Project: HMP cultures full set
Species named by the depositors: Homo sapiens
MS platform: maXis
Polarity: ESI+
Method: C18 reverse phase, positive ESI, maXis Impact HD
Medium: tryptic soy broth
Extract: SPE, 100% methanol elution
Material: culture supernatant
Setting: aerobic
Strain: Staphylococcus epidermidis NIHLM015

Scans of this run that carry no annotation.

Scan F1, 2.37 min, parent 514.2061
86.075:5 127.060:7 155.054:13 169.103:7 187.039:5 197.094:15 213.087:5 226.082:5 243.093:6 244.090:4 254.109:4 284.078:11 302.122:9 341.127:4 383.131:21 415.153:47 416.157:10 514.205:100

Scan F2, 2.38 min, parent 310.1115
84.058:17 101.082:3 104.028:82 105.031:4 106.023:5 120.054:16 121.057:2 129.075:9 130.058:12 147.083:19 199.077:2 201.067:2 217.093:16 226.112:9 244.121:100 245.100:14 286.114:8 300.115:3

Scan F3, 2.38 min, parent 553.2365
86.074:4 120.054:4 130.022:6 136.047:4 147.046:16 169.101:3 183.114:11 211.104:13 227.061:4 244.084:100 245.070:31 246.075:3 283.092:3 310.157:7 343.136:7 407.194:2 440.173:4 553.237:82

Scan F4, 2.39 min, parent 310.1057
84.057:14 104.026:89 105.028:5 106.022:5 120.052:16 129.072:11 130.056:7 147.079:17 199.072:3 217.088:15 218.091:3 226.108:9 244.116:100 245.102:12 246.080:3 246.119:2 286.109:9 310.105:3

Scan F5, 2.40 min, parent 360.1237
86.072:3 104.026:20 116.043:3 120.051:3 132.072:3 181.059:3 183.110:2 201.063:12 217.088:9 229.054:10 229.108:100 230.111:10 245.078:7 263.085:3 360.125:38

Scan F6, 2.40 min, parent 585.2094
86.071:11 131.087:6 183.074:3 199.067:9 208.056:3 227.056:12 229.072:6 242.100:14 244.081:3 344.114:100 345.116:16 346.118:3 468.151:2 585.212:9

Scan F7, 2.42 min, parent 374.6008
84.017:7 84.053:7 102.025:9 104.022:10 120.046:5 129.067:6 130.050:5 147.074:13 167.039:67 168.042:5 185.046:31 215.032:12 217.081:18 226.100:8 233.039:43 243.021:6 244.107:100 245.089:15

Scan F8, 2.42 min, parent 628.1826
127.051:7 132.066:2 141.064:3 155.041:14 159.036:2 169.055:3 186.077:9 187.025:3 197.079:3 214.066:4 243.076:4 256.068:2 284.056:13 397.115:2 415.121:100 416.124:21 417.125:2 628.183:10

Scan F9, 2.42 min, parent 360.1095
86.069:14 104.022:21 116.038:9 120.048:7 132.067:5 181.051:3 200.092:10 201.057:10 217.080:29 218.084:4 228.076:5 229.046:14 229.099:100 230.102:12 245.069:17 246.075:4 263.076:5 360.109:41

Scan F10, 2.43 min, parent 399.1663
84.017:3 86.069:13 116.037:6 127.051:4 143.080:10 169.018:3 171.070:7 183.103:18 229.099:100 230.104:12 238.062:5 266.050:33 267.053:5 284.131:3 286.105:3 351.120:40 352.125:9 397.117:3

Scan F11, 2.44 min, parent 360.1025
86.067:18 104.020:14 116.034:20 120.045:16 132.064:4 200.085:11 201.054:11 217.076:43 218.081:7 228.072:5 229.041:9 229.095:100 230.099:10 245.065:36 246.071:8 247.065:5 263.070:14 360.103:47

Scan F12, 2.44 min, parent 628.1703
127.049:7 141.062:4 155.038:14 159.030:3 169.051:3 186.074:10 187.021:3 197.075:4 214.063:3 243.070:5 244.068:3 245.049:3 284.050:13 302.058:3 415.113:100 416.116:21 417.119:3 628.172:8

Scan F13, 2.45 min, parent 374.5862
84.014:12 84.050:8 86.065:8 102.021:9 104.018:11 120.043:7 129.062:7 130.045:11 147.068:15 167.032:66 185.038:29 215.024:13 217.073:19 226.091:7 233.030:37 243.011:6 244.097:100 245.096:10

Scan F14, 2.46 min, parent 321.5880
84.014:15 84.050:11 86.066:90 102.021:10 110.039:6 115.050:15 116.034:9 120.044:17 143.075:100 144.079:13 167.033:12 171.061:11 183.062:12 184.056:8 198.066:15 211.082:8 226.054:44 258.036:14

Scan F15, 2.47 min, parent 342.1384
86.064:13 183.094:7 211.080:11 229.086:100 230.089:10 342.139:20

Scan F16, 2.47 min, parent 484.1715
86.064:11 127.045:29 155.032:28 169.082:2 185.108:15 213.096:9 215.074:70 216.077:7 226.088:3 254.074:5 270.101:5 272.079:100 273.083:13 367.124:3 385.131:10 395.110:3 466.165:5 484.171:34

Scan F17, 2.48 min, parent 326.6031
84.011:7 86.062:32 101.033:3 115.045:3 130.004:15 147.026:22 169.077:24 185.104:42 186.106:3 191.085:4 197.064:16 211.076:4 213.092:18 227.031:14 244.052:100 245.055:13 310.116:14 311.117:3

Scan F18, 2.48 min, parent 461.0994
101.033:3 110.031:2 157.044:12 205.033:14 229.081:100 230.083:10 233.021:6

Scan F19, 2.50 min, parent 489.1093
86.060:20 116.027:24 136.026:59 183.085:22 211.072:63 212.074:6 215.066:6 233.050:24 261.036:32 263.051:30 264.054:6 279.041:47 280.044:6 374.084:53 375.086:11 376.063:38 377.066:6 489.109:100

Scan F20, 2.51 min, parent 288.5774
83.024:3 86.059:31 110.027:100 111.029:5 116.024:96 117.027:6 138.013:4 161.049:6 178.068:18 183.082:3 206.055:2 211.069:3 223.075:43 224.077:7 251.061:61 252.063:8

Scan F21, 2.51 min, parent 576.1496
86.059:6 110.026:56 116.025:15 138.013:7 178.069:44 179.071:6 183.082:38 211.068:36 223.076:52 224.077:7 229.073:9 251.061:60 252.064:9 326.093:64 327.096:13 461.126:22 462.129:6 576.149:100

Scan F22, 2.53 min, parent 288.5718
83.022:5 86.057:29 93.003:2 95.018:4 110.025:100 111.027:3 116.022:71 117.024:7 138.011:3 161.046:4 178.065:25 183.079:3 206.050:3 211.066:2 223.071:40 224.074:7 251.056:42 252.059:6

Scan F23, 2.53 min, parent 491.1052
120.031:2 136.021:26 229.069:100 230.071:11 235.055:10 263.041:5 344.056:3

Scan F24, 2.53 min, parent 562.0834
86.057:3 104.008:13 130.034:9 141.010:3 157.036:3 175.039:6 185.021:9 203.025:6 229.069:100 230.071:11 316.014:10 360.061:13 361.064:2 562.083:4

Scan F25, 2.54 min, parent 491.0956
136.018:13 229.064:100 230.067:11 235.051:10 245.031:3 263.036:5 344.048:5

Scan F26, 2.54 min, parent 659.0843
120.029:5 141.043:3 143.058:3 169.029:3 171.043:5 217.048:19 245.017:100 246.020:12 268.060:9 387.088:11 415.072:18 416.075:4 489.044:67 490.048:18 556.059:3 560.055:4 657.068:15 659.082:29

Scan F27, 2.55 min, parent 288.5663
84.006:4 86.055:16 93.004:3 95.017:4 110.022:100 111.024:9 116.020:53 117.025:6 120.027:6 123.004:4 129.995:5 145.999:4 161.043:5 178.063:16 181.041:5 223.066:23 224.066:8 251.050:39

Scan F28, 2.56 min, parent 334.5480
86.054:42 87.996:6 125.014:11 141.041:11 156.035:18 167.010:17 183.036:6 183.072:6 184.030:18 194.994:9 201.039:100 202.043:11 212.014:54 213.017:8 229.024:7 229.060:50 230.062:7 309.018:8

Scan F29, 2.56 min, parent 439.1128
86.054:16 98.013:6 125.998:9 183.071:30 184.073:2 211.056:58 212.058:4 229.060:59 230.063:6 308.070:2 326.074:100 327.077:13 439.112:34

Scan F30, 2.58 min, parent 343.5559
86.053:14 110.018:7 112.034:19 116.015:28 120.023:15 127.027:21 142.032:22 156.023:16 157.038:8 169.033:32 186.053:21 197.018:16 214.035:52 217.038:9 229.055:100 230.057:12 243.029:7 311.052:9
